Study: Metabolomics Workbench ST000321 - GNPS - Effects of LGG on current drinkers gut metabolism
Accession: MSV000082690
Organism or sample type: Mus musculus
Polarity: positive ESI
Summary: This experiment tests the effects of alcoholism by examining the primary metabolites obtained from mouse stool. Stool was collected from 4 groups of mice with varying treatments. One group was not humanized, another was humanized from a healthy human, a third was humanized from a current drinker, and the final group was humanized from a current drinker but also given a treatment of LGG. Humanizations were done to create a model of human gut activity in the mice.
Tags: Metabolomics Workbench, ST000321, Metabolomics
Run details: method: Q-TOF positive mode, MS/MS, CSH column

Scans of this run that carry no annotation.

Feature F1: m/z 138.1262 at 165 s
BEGIN PEAKS
79.055|999
95.074|949
80.054|425
81.055|411
67.045|378
82.065|269
67.084|213
94.063|208
83.056|185
94.096|149
82.085|131
50.942|119
83.088|103
END PEAKS

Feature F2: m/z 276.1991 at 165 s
BEGIN PEAKS
87.062|999
115.091|427
219.841|187
70.067|179
189.059|118
245.219|75
210.769|65
172.083|62
257.236|57
END PEAKS

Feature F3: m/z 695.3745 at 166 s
BEGIN PEAKS
59.062|999
153.104|233
264.893|110
410.274|91
153.134|90
581.243|80
344.076|79
217.759|77
111.136|62
449.164|47
365.147|47
240.787|45
559.331|44
500.409|43
577.200|42
374.766|42
356.123|41
418.882|41
END PEAKS

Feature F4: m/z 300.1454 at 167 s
BEGIN PEAKS
300.142|999
106.066|802
93.060|266
152.051|159
282.120|126
162.079|108
270.086|94
137.010|88
165.036|62
282.170|60
71.963|56
108.075|49
93.089|48
264.120|44
147.017|43
119.003|43
168.038|32
106.137|32
END PEAKS

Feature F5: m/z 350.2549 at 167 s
BEGIN PEAKS
115.090|999
87.061|560
171.117|540
143.089|490
89.041|197
117.074|158
87.024|125
264.150|112
162.961|105
115.061|96
115.155|72
59.030|57
230.044|47
62.926|47
END PEAKS

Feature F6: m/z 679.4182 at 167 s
BEGIN PEAKS
679.421|999
220.937|279
233.154|103
111.991|101
490.733|65
596.484|61
294.833|61
671.873|59
413.947|57
70.004|56
197.055|56
442.180|56
176.786|56
295.208|56
644.638|56
247.979|56
504.840|56
360.941|56
END PEAKS

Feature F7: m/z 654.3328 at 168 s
BEGIN PEAKS
637.306|999
581.243|847
393.075|184
525.189|156
183.061|123
453.752|86
525.261|83
637.182|74
526.547|60
390.723|51
89.064|48
541.579|43
56.027|41
END PEAKS

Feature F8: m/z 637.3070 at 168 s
BEGIN PEAKS
581.245|999
148.127|244
619.384|196
449.155|183
525.163|172
357.250|165
93.051|154
369.741|128
535.760|108
543.135|104
89.056|102
611.249|89
525.225|89
213.839|84
41.941|82
535.062|80
393.116|78
619.441|76
END PEAKS

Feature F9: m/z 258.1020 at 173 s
BEGIN PEAKS
106.064|999
258.099|449
222.066|280
93.061|225
80.046|187
186.061|147
242.065|131
240.083|94
134.083|93
150.037|72
74.893|70
133.015|65
105.110|64
80.070|62
105.074|51
247.862|46
106.885|42
106.145|42
END PEAKS

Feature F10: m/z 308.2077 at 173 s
BEGIN PEAKS
45.017|999
129.074|555
120.080|401
87.061|305
45.035|269
101.996|249
115.095|237
168.829|220
115.071|199
69.967|175
129.103|155
102.075|123
49.025|109
149.995|109
151.059|100
252.130|92
274.067|91
209.054|91
END PEAKS

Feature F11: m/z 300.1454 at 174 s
BEGIN PEAKS
300.143|999
106.064|590
93.058|203
186.055|155
91.050|114
282.127|107
107.084|96
69.071|95
270.097|77
137.012|72
192.120|51
192.223|51
93.084|49
165.040|46
247.156|45
186.101|41
147.021|36
270.161|35
END PEAKS

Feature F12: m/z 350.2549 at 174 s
BEGIN PEAKS
115.095|999
87.062|708
171.116|355
143.083|235
117.071|229
56.052|163
115.131|117
115.058|99
255.792|70
58.974|47
236.148|42
END PEAKS

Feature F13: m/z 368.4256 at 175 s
BEGIN PEAKS
368.426|999
71.088|148
85.099|133
225.088|127
101.062|111
88.076|106
200.238|102
164.917|85
205.128|52
300.320|50
313.138|49
352.304|43
159.004|40
191.247|37
357.946|34
109.063|34
233.270|34
300.851|34
END PEAKS

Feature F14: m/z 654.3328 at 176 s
BEGIN PEAKS
581.248|999
637.310|981
130.119|318
101.057|248
89.063|182
581.390|159
525.284|150
638.296|143
562.251|134
337.015|132
525.185|128
510.730|94
101.089|86
274.104|79
188.039|69
373.164|67
637.419|65
86.911|64
END PEAKS

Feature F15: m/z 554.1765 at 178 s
BEGIN PEAKS
355.069|999
223.067|904
73.048|459
266.997|235
281.055|229
355.119|174
297.070|171
45.033|155
224.064|135
147.063|114
284.146|105
339.047|97
341.015|90
133.078|87
351.283|69
485.833|58
223.146|52
356.231|49
END PEAKS

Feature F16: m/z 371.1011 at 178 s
BEGIN PEAKS
73.046|999
59.061|240
281.057|154
149.046|99
249.138|73
103.117|64
246.795|63
249.106|61
73.107|59
211.177|58
182.979|56
337.712|55
92.018|54
175.118|54
252.093|54
351.079|51
267.883|50
369.359|50
END PEAKS

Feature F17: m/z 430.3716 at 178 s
BEGIN PEAKS
311.290|999
45.044|844
297.107|425
136.825|310
388.334|302
99.085|273
311.343|268
391.435|202
195.037|189
75.022|166
86.085|162
239.976|135
430.369|125
399.255|122
388.002|115
174.161|114
425.349|112
55.077|111
END PEAKS

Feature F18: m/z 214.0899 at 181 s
BEGIN PEAKS
106.067|999
93.057|382
197.079|319
105.037|293
150.048|272
130.964|168
79.051|157
79.096|143
106.125|113
150.079|111
82.112|96
134.118|82
END PEAKS

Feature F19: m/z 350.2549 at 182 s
BEGIN PEAKS
115.092|999
87.061|620
171.119|339
59.030|231
115.058|164
61.009|104
143.090|92
291.770|70
171.164|53
171.857|48
59.056|44
END PEAKS

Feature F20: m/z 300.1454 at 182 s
BEGIN PEAKS
106.065|999
300.145|863
93.056|196
165.036|72
282.125|59
81.068|59
236.875|55
216.801|49
165.060|45
53.041|44
106.125|43
END PEAKS

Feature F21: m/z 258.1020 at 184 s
BEGIN PEAKS
106.065|999
258.099|982
168.045|559
58.066|429
83.057|363
135.029|316
240.093|186
80.941|106
93.052|105
233.868|91
136.906|88
186.054|83
161.133|76
185.841|68
END PEAKS

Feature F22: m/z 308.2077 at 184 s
BEGIN PEAKS
268.265|999
117.068|682
73.047|402
217.763|359
268.324|194
129.068|189
115.092|165
164.107|135
102.084|110
129.097|102
252.823|78
192.056|77
225.760|71
47.953|71
129.162|70
244.266|70
END PEAKS

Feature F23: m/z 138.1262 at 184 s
BEGIN PEAKS
79.056|999
122.095|748
125.094|624
41.040|614
109.087|488
108.088|235
93.070|233
41.057|217
111.907|203
113.939|187
132.936|181
END PEAKS

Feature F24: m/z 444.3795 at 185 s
BEGIN PEAKS
59.061|999
57.069|532
71.087|348
127.109|233
165.088|157
147.075|145
312.340|139
133.077|135
371.183|120
349.005|117
121.059|108
269.775|106
129.057|90
439.302|87
299.203|77
257.881|75
377.339|75
172.083|75
END PEAKS

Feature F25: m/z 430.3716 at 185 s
BEGIN PEAKS
311.295|999
57.071|350
103.040|328
123.112|291
294.875|254
198.922|235
116.973|191
330.078|166
296.987|163
268.212|145
85.061|115
84.097|114
223.110|113
294.143|105
321.823|100
262.989|92
146.901|89
247.988|89
END PEAKS

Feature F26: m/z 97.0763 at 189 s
BEGIN PEAKS
56.048|999
97.080|731
61.986|171
56.083|113
81.044|110
END PEAKS

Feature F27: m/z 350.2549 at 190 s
BEGIN PEAKS
115.095|999
87.063|570
59.031|524
171.119|453
117.075|290
45.032|231
164.925|173
227.207|117
89.040|113
143.084|110
117.103|81
171.165|75
56.047|62
190.158|56
59.066|56
131.102|54
271.787|53
164.991|49
END PEAKS

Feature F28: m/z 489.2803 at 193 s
BEGIN PEAKS
421.287|999
90.977|626
57.069|141
117.057|119
127.077|100
177.107|95
91.023|76
158.061|72
478.340|50
207.865|49
194.872|44
END PEAKS

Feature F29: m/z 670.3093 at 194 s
BEGIN PEAKS
653.284|999
597.217|652
541.149|152
329.098|72
654.277|61
409.056|61
542.156|45
352.996|44
385.147|41
END PEAKS

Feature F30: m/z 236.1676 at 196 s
BEGIN PEAKS
88.940|999
87.062|719
89.043|270
218.051|267
111.051|187
87.110|142
189.826|133
88.989|133
202.071|131
117.074|121
187.042|117
116.972|116
115.120|116
204.782|108
211.218|107
208.050|99
134.984|99
END PEAKS
